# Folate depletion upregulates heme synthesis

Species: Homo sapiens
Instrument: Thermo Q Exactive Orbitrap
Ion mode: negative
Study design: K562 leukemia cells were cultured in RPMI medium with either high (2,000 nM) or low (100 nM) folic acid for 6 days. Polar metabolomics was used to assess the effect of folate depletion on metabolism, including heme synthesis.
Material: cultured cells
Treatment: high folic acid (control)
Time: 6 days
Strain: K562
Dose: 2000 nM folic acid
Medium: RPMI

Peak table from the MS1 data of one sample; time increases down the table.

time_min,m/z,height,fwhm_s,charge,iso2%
6.89,192.033,1.2e5,20,-,-
6.89,161.045,1.1e5,9,-,-
6.89,235.121,1.1e5,46,-,-
6.89,256.959,1.0e5,13,-,-
6.89,291.053,1.0e5,12,-,-
6.89,218.067,9.6e4,17,-,-
6.89,394.051,8.9e4,13,-,-
6.89,87.045,8.8e4,39,-,-
6.89,112.004,8.7e4,17,-,-
6.89,341.062,8.2e4,14,-,-
6.89,277.037,8.2e4,9,-,-
6.92,162.041,3.7e5,11,-,-
6.92,153.019,2.4e5,13,-,-
6.92,234.025,2.1e5,11,-,-
6.92,157.025,1.9e5,13,-,-
6.92,213.051,1.8e5,24,-,-
6.92,242.030,1.7e5,17,1,-
6.92,101.005,1.5e5,11,-,-
6.92,179.010,1.1e5,13,-,-
6.92,113.036,1.1e5,11,-,-
6.96,184.036,6.7e5,13,-,-
6.96,96.009,2.5e5,35,-,-
6.96,373.089,2.0e5,15,1,-
6.96,218.048,1.7e5,11,-,-
6.96,206.018,1.6e5,11,-,-
6.96,170.046,1.2e5,20,-,-
6.96,209.020,9.5e4,15,-,-
6.96,264.044,8.9e4,28,-,-
7.00,122.085,3.9e5,15,-,-
7.00,417.068,3.0e5,20,-,-
7.00,363.057,1.3e5,27,-,-
7.00,240.062,1.0e5,9,-,-
7.00,289.056,1.0e5,30,-,-
7.00,212.056,1.0e5,15,-,-
7.00,275.021,9.5e4,14,-,-
7.00,168.082,8.6e4,35,-,-
7.03,263.041,7.0e5,33,-,-
7.03,134.046,4.4e5,13,-,-
7.03,382.042,4.3e5,21,-,-
7.03,270.073,3.2e5,15,-,-
7.03,313.020,2.9e5,17,-,-
7.03,362.073,2.6e5,34,1,-
7.03,221.067,2.1e5,14,-,-
7.03,374.073,1.9e5,19,1,-
7.03,329.062,1.7e5,15,1,23
7.03,241.046,1.4e5,14,-,-
7.03,170.009,1.1e5,35,-,-
7.03,179.994,1.0e5,22,-,-
7.03,334.059,9.4e4,11,-,-
7.03,285.025,9.4e4,24,-,-
7.03,329.051,8.9e4,21,-,-
7.03,309.046,8.6e4,26,-,-
7.07,168.030,2.4e5,28,-,-
7.07,313.056,2.0e5,15,1,-
7.07,385.041,1.5e5,6,1,31
7.07,388.052,1.4e5,22,1,-
7.07,173.057,1.3e5,15,-,-
7.07,190.517,1.0e5,17,-,-
7.07,413.036,9.6e4,18,1,-
7.07,122.967,9.1e4,33,-,-
7.07,98.025,8.7e4,37,-,-
7.07,74.025,8.5e4,11,-,-
7.07,232.046,8.3e4,26,-,-
7.09,282.084,1.0e5,14,-,-
7.09,383.045,8.1e4,18,-,-
7.11,301.020,8.0e5,18,1,-
7.11,218.030,4.4e5,15,-,-
7.11,85.029,1.9e5,20,-,-
7.11,172.958,1.3e5,39,-,-
7.11,87.009,1.3e5,30,-,-
7.11,212.068,1.2e5,17,-,-
7.11,73.029,1.1e5,46,-,-
7.11,156.943,1.0e5,26,-,-
7.11,372.971,8.6e4,14,-,-
7.11,145.051,8.5e4,33,-,-
7.14,265.056,1.5e5,20,-,-
7.14,255.051,1.2e5,32,-,-
7.14,140.035,1.1e5,28,-,-
7.14,274.065,9.8e4,16,-,-
7.18,177.040,4.4e5,15,-,-
7.18,361.089,8.1e4,21,-,-
7.18,391.100,8.0e4,31,-,-
7.20,294.993,3.3e5,17,1,-
7.21,99.020,7.3e5,13,-,-
7.21,239.020,4.9e5,13,1,-
7.21,254.030,4.7e5,15,1,-
7.21,429.067,4.4e5,29,1,-
7.21,210.041,3.7e5,20,-,-
7.21,182.046,2.2e5,15,-,-
7.21,173.009,2.2e5,17,-,-
7.21,275.088,2.2e5,14,1,-
7.21,366.068,1.9e5,14,-,-
7.21,784.154,1.9e5,19,1,-
7.21,131.046,1.5e5,15,-,-
7.21,115.040,1.1e5,41,-,-
7.21,293.997,1.1e5,15,-,-
7.21,220.179,1.0e5,13,-,-
7.21,242.067,9.8e4,28,-,-
7.21,257.078,9.2e4,20,-,-
7.21,212.028,9.0e4,28,-,-
7.21,205.035,8.2e4,15,-,-
7.21,267.062,8.0e4,29,-,-
7.23,317.051,1.7e5,13,-,-
7.23,348.057,1.3e5,17,-,-
7.23,345.046,1.0e5,15,-,-
7.23,316.067,9.1e4,34,-,-
7.25,261.025,3.8e5,12,1,-
7.25,165.041,2.6e5,43,-,-
7.25,114.052,1.4e5,11,-,-
7.25,188.020,1.3e5,13,-,-
7.25,391.571,1.2e5,17,2,-
7.25,114.059,1.1e5,11,-,-
7.25,284.041,1.1e5,15,-,-
7.25,175.036,1.1e5,15,-,-
7.25,164.992,8.6e4,11,-,-
7.29,237.015,5.8e5,10,1,-
7.29,172.025,4.9e5,43,-,-
7.29,215.067,4.8e5,20,1,-
7.29,293.051,4.7e5,12,1,14
7.29,352.088,4.0e5,43,1,7
7.29,237.124,2.4e5,44,-,-
7.29,307.067,2.3e5,16,1,-
7.29,297.073,2.1e5,13,1,-
7.29,120.070,1.8e5,13,-,-
7.29,230.030,1.7e5,10,-,-
7.29,274.057,1.7e5,15,-,-
7.29,229.035,1.6e5,11,-,-
7.29,220.046,1.6e5,15,-,-
7.29,333.046,1.5e5,22,-,-
7.29,326.052,1.5e5,14,-,-
7.29,268.046,1.4e5,17,-,-
7.29,388.089,1.4e5,10,-,-
7.29,251.019,1.3e5,12,-,-
7.29,197.009,1.3e5,22,-,-
7.29,201.052,1.1e5,19,-,-
7.29,257.067,1.0e5,39,-,-
7.29,186.004,1.0e5,35,-,-
7.29,240.051,9.1e4,29,-,-
7.29,271.057,8.8e4,18,-,-
7.29,154.015,8.3e4,30,-,-
7.29,358.078,8.2e4,22,-,-
7.31,227.019,1.7e5,12,-,-
7.32,323.062,5.4e5,16,1,8
7.32,111.020,4.6e5,13,-,-
7.32,169.025,2.8e5,22,-,-
7.32,346.042,2.4e5,12,-,-
7.32,244.046,2.3e5,27,-,-
7.32,125.035,2.0e5,19,-,-
7.32,305.015,1.7e5,12,1,-
7.32,216.051,1.4e5,39,-,-
7.32,133.014,1.4e5,11,-,-
7.32,241.035,1.2e5,33,-,-
7.32,248.058,1.2e5,6,-,-
7.32,457.110,1.2e5,12,1,-
7.32,225.040,1.0e5,30,-,-
7.32,276.036,9.3e4,14,-,-
7.32,176.056,8.2e4,11,-,-
7.32,370.042,8.2e4,11,1,-
7.32,288.072,8.1e4,16,-,-
7.32,373.078,8.1e4,24,-,-
7.32,341.051,8.0e4,13,-,-
7.34,249.042,2.8e5,6,1,-
7.36,189.021,7.6e5,9,-,-
7.36,217.035,7.2e5,13,-,-
7.36,265.073,6.6e5,8,1,-
7.36,176.020,2.2e5,11,-,-
7.36,304.981,2.2e5,9,-,-
7.36,188.024,2.0e5,9,-,-
7.36,264.077,1.6e5,6,-,-
7.36,286.970,1.5e5,9,-,-
7.36,359.090,1.5e5,7,-,-
7.36,337.037,1.4e5,9,-,-
7.36,185.057,1.2e5,22,-,-
7.36,158.009,1.0e5,11,-,-
7.39,208.993,6.1e5,32,-,-
7.39,202.048,2.3e5,19,-,-
7.39,207.997,1.6e5,13,-,-
7.39,237.004,1.6e5,19,1,-
7.43,153.019,6.9e5,19,-,-
7.43,151.061,6.1e5,13,-,-
7.43,218.024,1.2e5,9,-,-
7.43,249.025,1.1e5,16,-,-
7.43,383.123,1.0e5,5,-,-
7.43,233.047,9.7e4,8,-,-
7.43,310.068,9.4e4,13,-,-
7.43,229.046,9.2e4,12,-,-
7.45,308.075,1.5e5,9,-,-
7.47,105.026,3.4e5,19,-,-
7.47,105.010,3.1e5,13,-,-
7.47,145.012,2.7e5,15,-,-
7.47,219.041,2.3e5,11,-,-
7.47,183.041,2.1e5,13,-,-
7.47,119.035,1.8e5,15,-,-
7.47,204.087,1.6e5,15,-,-
7.47,186.087,1.1e5,15,-,-
7.47,255.006,1.1e5,15,-,-
7.50,190.094,6.3e5,15,-,-
7.50,219.043,5.7e5,13,-,-
7.50,72.993,5.4e5,17,-,-
7.50,105.013,4.9e5,13,-,-
7.50,105.049,4.8e5,9,-,-
7.50,105.007,4.3e5,11,-,-
7.50,320.062,2.8e5,57,-,-
7.50,248.993,2.2e5,11,1,-
7.50,254.001,2.0e5,12,-,-
7.50,103.004,1.9e5,17,-,-
7.50,211.046,1.7e5,13,-,-
7.50,218.945,1.3e5,13,-,-
7.50,303.036,1.2e5,16,-,-
7.50,219.120,1.2e5,11,-,-
7.50,163.040,1.1e5,13,-,-
7.50,283.046,1.0e5,6,-,-
7.54,330.979,7.7e5,18,1,-
7.54,105.025,5.6e5,11,-,-
7.54,306.076,5.5e5,14,1,-
7.54,105.030,4.2e5,11,-,-
7.54,422.124,4.0e5,11,1,-
7.54,105.047,3.6e5,17,-,-
7.54,127.001,3.5e5,17,-,-
7.54,160.977,3.3e5,15,-,-
7.54,275.040,3.2e5,16,-,-
7.54,351.076,2.6e5,15,1,-
7.54,105.012,2.4e5,19,-,-
7.54,105.027,2.2e5,19,-,-
7.54,105.000,1.2e5,9,-,-
7.54,184.025,1.1e5,35,-,-
7.54,105.037,1.0e5,9,-,-
7.54,343.014,8.3e4,10,-,-
7.56,342.021,2.0e5,11,1,-
7.57,76.970,3.4e5,93,-,-
7.57,149.045,2.6e5,13,-,-
7.57,105.032,2.0e5,15,-,-
7.57,258.062,1.6e5,35,-,-
7.57,218.024,1.6e5,9,-,-
7.57,146.975,1.4e5,24,-,-
7.57,104.996,1.3e5,13,-,-
7.57,101.005,1.2e5,19,-,-
7.57,227.201,9.9e4,13,-,-
7.57,237.545,8.1e4,9,-,-
7.59,278.060,1.4e5,15,1,-
7.59,375.057,9.3e4,24,-,-
7.61,318.046,4.7e5,16,1,-
7.61,90.971,4.1e5,54,-,-
7.61,196.025,3.0e5,19,-,-
7.61,131.016,2.4e5,26,-,-
7.61,363.057,1.4e5,27,-,-
7.61,200.056,1.0e5,59,-,-
7.61,329.082,9.8e4,5,-,-
7.63,305.032,1.4e5,18,-,-
7.65,328.079,2.3e5,17,-,-
7.65,305.051,1.7e5,28,-,-
7.65,207.997,1.4e5,17,-,-
7.65,187.072,1.3e5,11,-,-
7.65,164.986,1.2e5,26,-,-
7.65,116.072,8.9e4,33,-,-
7.68,229.035,4.7e5,20,1,-
7.68,173.009,2.3e5,17,-,-
7.68,270.033,1.3e5,18,-,-
7.68,388.052,1.2e5,12,1,-
7.70,297.009,2.0e5,18,-,-
7.70,286.970,1.8e5,11,-,-
7.70,294.083,9.2e4,16,-,-
7.72,347.043,4.6e5,13,1,-
7.72,85.029,2.9e5,15,-,-
7.72,127.040,2.3e5,15,-,-
7.72,215.020,1.7e5,24,-,-
7.72,168.030,1.7e5,30,-,-
7.72,247.046,1.5e5,25,-,-
7.72,306.046,1.2e5,16,-,-
7.72,142.998,9.6e4,30,-,-
7.72,218.067,9.3e4,13,-,-
7.72,391.069,8.2e4,12,1,-
7.74,376.052,1.2e5,12,-,-
7.74,337.004,1.0e5,12,-,-
7.74,347.055,1.0e5,15,-,-
7.74,272.088,9.7e4,16,-,-
7.74,467.068,8.5e4,9,1,-
7.74,346.046,8.3e4,13,-,-
7.75,146.046,6.0e5,13,-,-
7.75,245.030,5.6e5,14,1,-
7.75,327.036,4.6e5,7,-,-
7.75,304.048,1.8e5,17,-,-
7.75,145.051,1.4e5,17,-,-
7.75,316.067,1.2e5,13,-,-
7.75,101.024,9.9e4,35,-,-
7.77,405.031,8.0e4,9,-,-
7.79,355.031,4.4e5,15,1,-
7.79,198.041,3.8e5,26,-,-
7.79,128.035,2.7e5,33,-,-
7.79,297.073,2.5e5,13,1,-
7.79,151.996,2.0e5,26,-,-
7.79,172.958,1.7e5,24,-,-
7.79,200.020,1.6e5,26,-,-
7.79,337.037,1.2e5,13,-,-
7.79,189.040,1.2e5,20,-,-
7.79,96.009,9.7e4,22,-,-
7.79,234.062,9.5e4,17,-,-
7.79,316.048,8.9e4,17,-,-
7.81,404.056,1.8e5,15,2,-
7.83,254.698,3.3e5,14,3,-
7.83,170.009,3.1e5,35,-,-
7.83,403.061,3.1e5,22,-,-
7.83,226.036,1.5e5,24,-,-
7.83,204.051,1.1e5,17,-,-
7.83,344.026,1.1e5,17,-,-
7.83,158.046,1.1e5,15,-,-
7.83,364.118,1.0e5,11,-,-
7.83,262.057,9.3e4,19,-,-
7.83,124.004,8.7e4,28,-,-
7.83,98.025,8.6e4,33,-,-
7.83,616.088,8.5e4,20,1,-
7.83,115.004,8.3e4,26,-,-
7.83,427.100,8.0e4,18,-,-
7.86,403.556,8.1e5,15,1,-
7.86,293.068,5.7e5,10,1,-
7.86,808.122,4.9e5,15,1,9
7.86,175.025,4.4e5,30,-,-
7.86,257.030,1.5e5,27,-,-
7.86,154.015,1.5e5,30,-,-
7.86,292.073,1.1e5,14,-,-
7.86,289.056,1.1e5,24,-,-
7.86,377.053,9.5e4,13,-,-
7.86,103.999,8.9e4,30,-,-
7.88,300.045,1.8e5,12,-,-
7.88,400.089,1.2e5,17,-,-
7.90,249.048,1.8e5,16,-,-
7.90,216.051,1.4e5,30,-,-
7.90,154.051,1.2e5,22,-,-
7.90,335.089,8.3e4,13,-,-
7.90,214.036,7.9e4,35,-,-
7.94,117.019,3.9e5,9,-,-
7.94,330.047,3.5e5,24,-,-
7.94,314.052,2.6e5,15,1,-
7.94,301.020,2.3e5,14,-,-
7.94,223.057,2.2e5,13,-,-
7.94,121.029,2.0e5,219,-,-
7.94,418.063,2.0e5,13,1,-
7.94,334.059,1.7e5,11,-,-
7.94,299.041,1.4e5,18,-,-
7.94,139.015,1.3e5,17,-,-
7.94,313.068,1.2e5,13,1,-
7.94,185.020,7.9e4,24,-,-
7.95,247.093,9.0e4,12,-,-
7.97,285.073,8.2e5,13,1,-
7.97,400.052,3.6e5,13,1,-
7.97,322.083,2.7e5,12,-,-
7.97,326.052,1.4e5,12,-,-
7.97,126.019,1.3e5,30,-,-
7.97,96.977,1.2e5,85,-,-
7.97,199.170,1.2e5,82,-,-
7.97,383.114,1.2e5,13,-,-
7.97,308.079,1.0e5,11,-,-
7.97,307.067,9.9e4,26,-,-
7.97,171.041,9.7e4,30,-,-
7.97,233.154,8.2e4,85,-,-
7.97,93.034,8.0e4,63,-,-
7.99,360.057,9.0e4,17,-,-
8.01,230.030,7.7e5,14,1,-
8.01,90.971,5.3e5,19,-,-
8.01,278.088,5.2e5,17,1,-
8.01,263.040,2.9e5,36,-,-
8.01,243.062,2.4e5,14,1,-
8.01,203.039,1.9e5,26,-,-
8.01,299.052,1.2e5,13,-,-
8.01,231.014,1.2e5,14,-,-
8.01,248.973,1.2e5,40,-,-
8.01,316.981,1.0e5,14,-,-
8.01,242.067,8.6e4,27,-,-
8.04,298.028,2.5e5,17,1,-
8.04,346.059,1.4e5,17,1,-
8.04,367.048,1.4e5,15,-,-
8.04,171.030,1.3e5,13,-,-
8.04,261.061,1.2e5,10,-,-
8.04,188.056,1.1e5,17,-,-
8.04,329.051,1.0e5,12,-,-
8.04,138.019,8.5e4,26,-,-
8.08,232.046,5.5e5,12,1,-
8.08,239.003,5.4e5,15,-,-
8.08,345.074,5.2e5,8,1,-
8.08,246.062,5.2e5,12,1,-
8.08,236.077,3.1e5,9,-,-
8.08,170.052,3.1e5,11,-,-
8.08,258.025,2.2e5,16,-,-
8.08,156.030,2.2e5,13,-,-
8.08,337.089,2.0e5,9,-,-
8.08,109.040,1.9e5,9,-,-
8.08,157.062,1.7e5,9,-,-
8.08,253.035,1.7e5,21,-,-
8.08,323.134,1.6e5,11,-,-
8.08,299.060,1.5e5,16,-,-
8.08,238.007,1.4e5,15,-,-
8.08,218.030,1.3e5,15,-,-
8.08,250.056,1.2e5,10,-,-
8.08,344.079,1.1e5,8,-,-
8.08,160.025,1.1e5,26,-,-
8.08,241.035,1.0e5,24,-,-
8.08,228.015,1.0e5,13,-,-
8.08,334.991,8.5e4,13,-,-
8.10,260.041,6.7e5,12,1,-
8.10,318.046,3.7e5,14,1,-
